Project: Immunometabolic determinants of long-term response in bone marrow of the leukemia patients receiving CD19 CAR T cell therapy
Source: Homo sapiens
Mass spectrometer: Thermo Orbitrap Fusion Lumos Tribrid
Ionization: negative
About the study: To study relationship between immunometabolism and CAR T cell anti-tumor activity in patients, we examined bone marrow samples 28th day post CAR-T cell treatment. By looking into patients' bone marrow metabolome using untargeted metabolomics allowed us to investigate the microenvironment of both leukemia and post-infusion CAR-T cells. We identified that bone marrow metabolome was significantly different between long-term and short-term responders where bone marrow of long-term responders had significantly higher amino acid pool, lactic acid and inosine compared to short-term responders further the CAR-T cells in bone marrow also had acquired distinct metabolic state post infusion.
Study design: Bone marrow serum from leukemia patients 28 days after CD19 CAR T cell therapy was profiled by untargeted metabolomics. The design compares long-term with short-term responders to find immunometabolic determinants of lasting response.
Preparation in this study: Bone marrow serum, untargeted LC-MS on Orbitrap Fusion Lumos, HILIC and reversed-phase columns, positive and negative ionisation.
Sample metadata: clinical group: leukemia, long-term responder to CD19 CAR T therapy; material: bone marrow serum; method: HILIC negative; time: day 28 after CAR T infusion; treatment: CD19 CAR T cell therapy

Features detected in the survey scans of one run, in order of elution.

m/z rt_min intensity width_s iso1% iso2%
527.4110 1.30 1.6e5 2 - -
463.3802 1.30 1.6e5 4 - -
158.9118 1.30 1.5e5 22 - -
159.9427 1.30 1.5e5 15 - -
177.0405 1.30 1.1e5 10 - -
459.3486 1.31 4.2e5 4 - -
571.4374 1.31 3.6e5 5 42 -
437.3640 1.31 3.3e5 4 - -
347.2594 1.31 2.0e5 6 - -
167.0350 1.31 1.3e5 11 - -
536.3595 1.31 1.2e5 3 - -
423.3485 1.32 1.0e6 3 29 -
475.3794 1.32 8.3e5 5 39 -
499.3799 1.32 4.4e5 4 43 -
182.9886 1.32 3.5e5 70 - -
443.2115 1.32 2.4e5 3 - -
261.0438 1.32 1.4e5 2 - -
481.3907 1.32 1.2e5 3 - -
158.9429 1.32 1.1e5 8 - -
268.0310 1.32 1.0e5 3 - -
579.4992 1.33 8.0e5 4 44 -
547.4372 1.33 7.8e5 5 37 -
435.3484 1.33 7.5e5 5 31 -
225.0598 1.33 4.3e5 3 - -
551.4681 1.33 4.3e5 6 43 -
461.3642 1.33 3.1e5 4 - -
277.1835 1.33 3.1e5 15 - -
395.3168 1.33 3.0e5 7 - -
469.3538 1.33 2.9e5 3 - -
409.3327 1.33 2.0e5 5 - -
581.5150 1.33 2.0e5 3 - -
294.0554 1.33 1.9e5 6 - -
250.1449 1.33 1.4e5 56 - -
453.2321 1.34 1.3e6 6 28 -
417.3015 1.34 1.1e6 4 36 -
545.4218 1.34 9.4e5 4 35 -
377.2335 1.34 7.1e5 3 - -
471.3484 1.34 6.5e5 5 36 -
397.1692 1.34 5.7e5 4 - -
407.3171 1.34 4.5e5 5 30 -
403.3585 1.34 3.3e5 2 - -
508.3284 1.34 3.1e5 4 - -
569.4779 1.34 3.1e5 4 - -
305.2156 1.34 3.1e5 15 - -
479.3743 1.34 2.4e5 5 - -
397.3326 1.34 2.3e5 5 - -
510.3442 1.34 2.1e5 5 - -
232.0593 1.34 2.1e5 6 - -
215.0019 1.34 1.5e5 11 - -
288.0026 1.34 1.5e5 14 - -
200.9864 1.34 1.2e5 9 - -
587.4332 1.34 1.2e5 3 - -
482.3135 1.34 1.2e5 3 - -
169.0407 1.34 1.1e5 7 - -
393.1956 1.35 1.3e6 9 21 -
393.3014 1.35 9.5e5 4 25 -
515.3745 1.35 9.3e5 5 41 -
658.4908 1.35 9.2e5 5 37 -
110.9758 1.35 8.7e5 6 - -
388.2531 1.35 7.7e5 3 - -
451.3435 1.35 6.0e5 7 37 -
453.3590 1.35 5.7e5 4 35 -
523.4365 1.35 5.5e5 6 33 -
530.3702 1.35 5.1e5 4 56 -
405.3014 1.35 5.1e5 6 35 -
589.4482 1.35 4.2e5 6 - -
425.3279 1.35 4.2e5 6 - -
249.0075 1.35 4.0e5 4 - -
291.1997 1.35 3.4e5 15 - -
454.2816 1.35 2.5e5 3 - -
477.3588 1.35 2.3e5 4 - -
543.4057 1.35 2.3e5 4 - -
553.4833 1.35 1.8e5 2 - -
160.9115 1.35 1.8e5 21 - -
219.0775 1.35 1.4e5 12 - -
401.3427 1.35 1.2e5 3 - -
565.4478 1.36 8.7e5 5 38 -
429.3015 1.36 6.9e5 5 31 -
602.4280 1.36 5.0e5 6 38 -
554.3705 1.36 3.1e5 5 - -
178.2973 1.36 2.6e5 19 - -
351.1848 1.36 2.4e5 5 - -
423.3120 1.36 2.3e5 6 - -
441.3015 1.36 1.3e5 2 - -
457.1544 1.37 1.3e6 6 23 -
567.4633 1.37 1.3e6 5 37 -
221.1547 1.37 1.3e6 6 16 -
435.3120 1.37 1.2e6 6 28 -
656.4757 1.37 9.1e5 5 45 -
389.2700 1.37 9.0e5 8 30 -
386.2374 1.37 5.2e5 2 - -
526.3390 1.37 5.0e5 5 33 -
487.3432 1.37 5.0e5 6 - -
528.3545 1.37 4.7e5 5 34 -
411.3121 1.37 4.5e5 7 29 -
220.1469 1.37 4.3e5 5 - -
369.3012 1.37 4.0e5 2 - -
563.4321 1.37 3.4e5 6 31 -
654.4597 1.37 3.4e5 3 - -
204.0819 1.37 3.3e5 2 - -
524.3233 1.37 3.1e5 3 - -
582.4021 1.37 3.1e5 5 - -
500.3236 1.37 3.1e5 3 - -
403.2857 1.37 2.6e5 6 - -
248.9733 1.37 1.9e5 45 - -
429.1956 1.38 1.1e6 3 24 -
355.2856 1.38 6.7e5 2 - -
533.3852 1.38 6.3e5 7 34 -
367.2855 1.38 5.4e5 3 24 -
362.2380 1.38 3.8e5 3 - -
580.3867 1.38 3.7e5 4 - -
360.2217 1.38 3.7e5 2 - -
459.3122 1.38 3.4e5 6 - -
513.4154 1.38 3.4e5 4 - -
574.3967 1.38 2.8e5 3 - -
469.3897 1.38 2.7e5 3 - -
556.3856 1.38 2.7e5 6 - -
498.3077 1.38 2.3e5 3 - -
321.2438 1.38 2.1e5 6 - -
630.4599 1.38 2.1e5 3 - -
590.4517 1.38 1.5e5 6 - -
549.3806 1.38 1.3e5 7 - -
162.0197 1.38 1.2e5 17 - -
506.3571 1.38 1.2e5 8 - -
333.1380 1.38 1.0e5 6 - -
600.4128 1.39 1.2e6 3 43 -
234.9919 1.39 3.7e5 3 - -
552.3548 1.39 2.9e5 5 - -
609.4744 1.39 2.7e5 6 - -
572.3810 1.39 2.5e5 5 - -
502.3391 1.39 1.9e5 6 - -
611.4893 1.39 1.9e5 3 - -
251.1289 1.39 1.5e5 2 - -
297.2436 1.39 1.4e6 3 21 -
327.2543 1.39 1.2e6 3 20 -
239.0754 1.39 9.4e5 3 25 -
93.0346 1.39 3.3e5 3 - -
598.3971 1.39 3.0e5 5 - -
477.1627 1.39 2.3e5 2 - -
415.2858 1.39 2.2e5 6 - -
467.3379 1.39 2.1e5 8 - -
546.3650 1.39 2.0e5 6 - -
383.2806 1.39 1.9e5 5 - -
544.3496 1.39 1.6e5 10 - -
451.2167 1.39 1.6e5 10 - -
465.3223 1.39 1.5e5 9 - -
503.3392 1.39 1.5e5 7 - -
561.4156 1.39 1.4e5 7 - -
158.9450 1.39 1.1e5 9 - -
509.3850 1.40 1.4e6 5 33 -
353.2699 1.40 1.4e6 5 25 -
315.2542 1.40 1.1e6 3 - -
299.2593 1.40 1.0e6 3 24 -
295.2279 1.40 9.2e5 3 - -
415.2165 1.40 9.1e5 3 20 -
507.3694 1.40 8.5e5 5 37 -
309.1711 1.40 8.4e5 5 19 -
363.2543 1.40 8.3e5 5 28 -
361.2385 1.40 7.0e5 3 - -
409.2963 1.40 6.3e5 6 27 -
115.0037 1.40 6.2e5 10 - -
209.0819 1.40 6.1e5 2 - -
202.0874 1.40 5.7e5 2 - -
379.2855 1.40 5.4e5 3 - -
373.1692 1.40 3.7e5 12 - -
277.1445 1.40 2.9e5 3 - -
387.2543 1.40 2.8e5 14 - -
376.2342 1.40 2.6e5 3 - -
375.2542 1.40 2.2e5 7 - -
553.4113 1.40 1.9e5 9 - -
349.1689 1.40 1.9e5 10 - -
467.1961 1.40 1.7e5 3 - -
167.0350 1.40 1.7e5 5 - -
160.9374 1.40 1.7e5 28 - -
607.4590 1.40 1.6e5 5 - -
207.1390 1.40 1.6e5 68 - -
421.2967 1.40 1.6e5 6 - -
395.2805 1.40 1.3e5 6 - -
173.0720 1.40 1.3e5 16 - -
559.4004 1.40 1.0e5 5 - -
166.0147 1.40 8.6e4 5 - -
182.0459 1.41 1.4e6 3 - -
481.3539 1.41 1.3e6 5 33 -
323.2230 1.41 1.2e6 6 24 -
349.2386 1.41 1.2e6 3 23 -
243.1966 1.41 8.5e5 4 - -
253.1446 1.41 8.1e5 6 - -
441.3589 1.41 7.4e5 3 33 -
239.0855 1.41 7.4e5 3 - -
377.2699 1.41 7.2e5 7 23 -
485.3851 1.41 6.6e5 3 33 -
267.1965 1.41 6.3e5 3 - -
183.1027 1.41 5.6e5 3 - -
407.2807 1.41 5.1e5 6 27 -
505.3541 1.41 3.6e5 7 - -
293.2123 1.41 3.4e5 10 - -
477.3226 1.41 3.3e5 8 - -
122.9757 1.41 2.5e5 10 - -
246.0749 1.41 2.4e5 2 - -
355.1587 1.41 2.2e5 5 - -
365.2334 1.41 2.1e5 3 - -
551.3958 1.41 1.9e5 13 - -
455.3381 1.41 1.9e5 16 - -
138.0560 1.41 1.8e5 3 - -
227.1653 1.41 1.5e5 3 - -
513.2889 1.41 1.4e5 5 - -
220.9761 1.41 1.1e5 9 - -
319.1222 1.41 1.1e5 9 - -
385.1692 1.42 1.3e6 5 24 -
239.1653 1.42 1.1e6 3 - -
347.2229 1.42 7.9e5 4 22 -
425.2010 1.42 7.4e5 6 26 -
479.3382 1.42 6.8e5 8 31 -
329.2335 1.42 6.0e5 3 - -
385.2386 1.42 5.9e5 2 - -
211.1339 1.42 5.8e5 11 - -
359.2228 1.42 4.9e5 3 - -
201.1496 1.42 3.8e5 2 - -
265.2173 1.42 3.5e5 5 - -
493.3537 1.42 3.3e5 3 - -
381.2648 1.42 2.5e5 6 - -
237.1497 1.42 2.3e5 5 - -
287.2230 1.42 1.8e5 5 - -
209.1183 1.42 1.7e5 14 - -
199.0976 1.42 1.7e5 3 - -
265.1810 1.42 1.6e5 6 - -
282.1792 1.42 1.6e5 4 - -
155.0714 1.43 7.8e5 4 - -
491.3384 1.43 6.1e5 2 - -
283.1089 1.43 4.6e5 3 - -
160.0404 1.43 4.1e5 5 - -
527.3052 1.43 3.5e5 2 - -
405.2651 1.43 2.8e5 6 - -
445.2963 1.43 1.5e5 5 - -
449.2913 1.43 1.4e5 3 - -
129.0194 1.44 8.2e5 3 - -
205.0353 1.44 7.2e5 2 - -
268.0310 1.44 3.7e5 3 - -
507.2241 1.44 2.6e5 2 - -
85.0295 1.44 1.5e5 5 - -
227.1289 1.45 1.3e6 6 13 -
374.2186 1.45 4.8e5 8 21 -
161.9136 1.46 1.4e6 6 - -
290.9688 1.46 5.8e5 20 - -
457.3539 1.46 4.4e5 8 29 -
265.0749 1.46 2.3e5 3 - -
586.3563 1.46 1.5e5 6 - -
162.9138 1.46 1.5e5 11 - -
345.2070 1.46 1.1e5 8 - -
396.2016 1.46 1.0e5 5 - -
574.3968 1.46 9.6e4 4 - -
581.3216 1.47 4.8e5 7 28 -
583.3370 1.47 3.5e5 7 31 -
203.9971 1.47 3.0e5 12 - -
413.1643 1.47 2.6e5 7 - -
395.1534 1.47 1.0e5 7 - -
244.9759 1.47 8.9e4 5 - -
243.8993 1.47 8.8e4 3 - -
185.0932 1.48 9.9e5 3 - -
167.0826 1.48 2.0e5 3 - -
201.9061 1.48 8.5e4 3 - -
399.1849 1.50 9.2e5 8 22 -
186.0561 1.50 1.6e5 3 - -
242.1762 1.51 1.2e6 8 14 -
585.3528 1.51 4.0e5 7 - -
329.1758 1.51 2.7e5 4 - -
180.0546 1.51 1.8e5 3 - -
164.0341 1.51 1.3e5 3 - -
126.9972 1.51 1.2e5 2 - -
348.2029 1.51 9.6e4 3 - -
291.9697 1.51 8.1e4 6 - -
399.3271 1.51 2.2e5 9 - -
527.2691 1.51 1.4e5 4 - -
469.2107 1.51 1.3e5 3 - -
295.1214 1.51 1.0e5 2 - -
372.2029 1.52 2.3e5 7 - -
559.3278 1.52 1.2e5 7 - -
516.3182 1.52 1.1e5 5 - -
485.3275 1.52 1.1e5 2 - -
407.2442 1.52 9.6e4 3 - -
265.1447 1.53 8.6e5 6 18 -
357.2649 1.53 3.1e5 9 - -
217.0618 1.53 2.4e5 8 - -
114.0196 1.53 2.1e5 9 - -
299.1419 1.53 1.7e5 3 - -
521.3850 1.53 1.5e5 8 - -
443.1749 1.53 1.4e5 4 - -
383.2231 1.53 1.1e5 3 - -
214.1449 1.53 8.5e4 5 - -
453.3226 1.54 8.4e5 8 27 -
130.0660 1.54 7.0e5 3 - -
355.2492 1.54 3.2e5 20 - -
266.5506 1.54 2.6e5 7 - -
351.1637 1.54 2.4e5 12 - -
345.2800 1.54 2.0e5 10 - -
237.9696 1.54 1.4e5 14 - -
337.2027 1.54 1.1e5 26 - -
257.1395 1.54 9.3e4 4 - -
111.0087 1.54 8.1e4 3 - -
331.1911 1.55 9.1e5 8 22 -
173.1183 1.55 6.1e5 11 - -
449.1315 1.55 5.6e5 11 23 -
214.0333 1.55 4.8e5 7 - -
513.2884 1.55 1.8e5 10 - -
235.9717 1.55 1.8e5 15 - -
323.1866 1.55 1.5e5 10 - -
467.2117 1.55 1.4e5 6 - -
417.2650 1.55 1.0e5 5 - -
181.0870 1.55 8.3e4 3 - -
245.0671 1.56 4.3e5 7 34 -
169.0870 1.56 1.5e5 18 - -
111.0200 1.56 9.9e4 3 - -
187.0401 1.56 9.8e4 4 - -
222.9919 1.56 9.2e4 6 - -
295.1915 1.57 1.3e6 15 18 -
385.1692 1.57 1.2e6 5 20 -
447.3121 1.57 7.4e5 4 33 -
229.0579 1.57 2.1e5 2 - -
521.3489 1.57 2.1e5 7 - -
265.1809 1.57 1.7e5 7 - -
477.1626 1.57 9.3e4 16 - -
425.2914 1.57 8.4e4 11 - -
467.1956 1.57 7.8e4 7 - -
352.0575 1.58 7.3e5 2 - -
451.3070 1.58 6.8e5 7 28 -
353.2336 1.58 3.0e5 19 - -
357.1015 1.58 1.7e5 7 - -
486.2458 1.58 1.5e5 14 - -
369.2647 1.58 1.3e5 25 - -
171.0662 1.58 1.1e5 5 - -
239.0804 1.58 1.1e5 7 - -
363.2179 1.58 1.1e5 15 - -
161.0455 1.58 8.5e4 7 - -
238.5791 1.59 1.4e6 14 - -
509.3486 1.59 9.2e5 3 28 -
389.2700 1.59 7.9e5 5 28 -
216.0778 1.59 5.0e5 11 - -
228.1605 1.59 2.9e5 6 - -
178.2956 1.59 1.7e5 11 - -
379.2494 1.59 1.6e5 35 - -
265.0633 1.59 1.4e5 13 - -
239.5770 1.59 1.3e5 14 - -
223.1706 1.59 8.8e4 8 - -
296.0207 1.59 8.0e4 5 - -
267.1601 1.60 7.7e5 7 16 -
135.0451 1.60 6.6e5 7 - -
343.0858 1.60 3.0e5 11 - -
579.3912 1.60 2.7e5 3 - -
309.1323 1.60 1.9e5 4 - -
508.3410 1.60 1.9e5 21 - -
545.3157 1.60 1.8e5 2 - -
267.0906 1.60 1.5e5 18 - -
333.1377 1.60 7.9e4 7 - -
233.0126 1.60 7.8e4 6 - -
129.0525 1.61 5.3e5 8 - -
652.4206 1.61 2.2e5 13 - -
195.0448 1.61 1.8e5 40 - -
369.2284 1.61 9.0e4 48 - -
326.0463 1.61 8.8e4 3 - -
277.1441 1.61 8.3e4 5 - -
330.2369 1.61 8.3e4 14 - -
155.0714 1.62 9.9e5 5 11 -
225.0697 1.62 8.9e5 16 33 -
232.0593 1.62 8.3e5 17 26 -
387.1849 1.62 4.3e5 15 22 -
224.0745 1.62 1.8e5 13 - -
284.2231 1.62 1.7e5 8 - -
583.3819 1.62 1.6e5 15 - -
154.0986 1.62 1.4e5 35 - -
314.1005 1.62 8.9e4 6 - -
427.1979 1.62 8.6e4 5 - -
204.9812 1.63 1.1e6 9 - -
471.7285 1.63 5.7e5 13 56 -
239.0754 1.63 5.0e5 12 - -
225.5613 1.63 3.6e5 10 - -
300.0844 1.63 2.4e5 7 - -
483.7288 1.63 1.2e5 13 - -
377.2699 1.63 1.2e5 3 - -
253.1348 1.63 1.0e5 37 - -
265.0305 1.63 8.2e4 11 - -
341.9661 1.64 2.1e5 39 - -
191.0198 1.64 1.6e5 34 - -
506.3254 1.64 1.3e5 24 - -
171.0775 1.64 1.2e5 13 - -
129.0678 1.64 1.2e5 6 - -
484.7356 1.64 1.1e5 9 - -
281.9594 1.64 1.1e5 9 - -
177.0404 1.64 9.7e4 7 - -
431.2113 1.64 9.3e4 9 - -
602.3478 1.64 9.3e4 14 - -
624.3893 1.65 1.3e6 35 31 7
578.3472 1.65 7.1e5 25 34 -
185.0932 1.65 5.6e5 6 - -
582.3783 1.65 5.5e5 27 - -
580.3624 1.65 4.1e5 27 37 -
504.3100 1.65 2.6e5 22 - -
648.3895 1.65 2.3e5 34 38 -
650.4047 1.65 2.1e5 13 - -
274.0245 1.65 1.8e5 29 - -
221.0819 1.65 1.5e5 5 - -
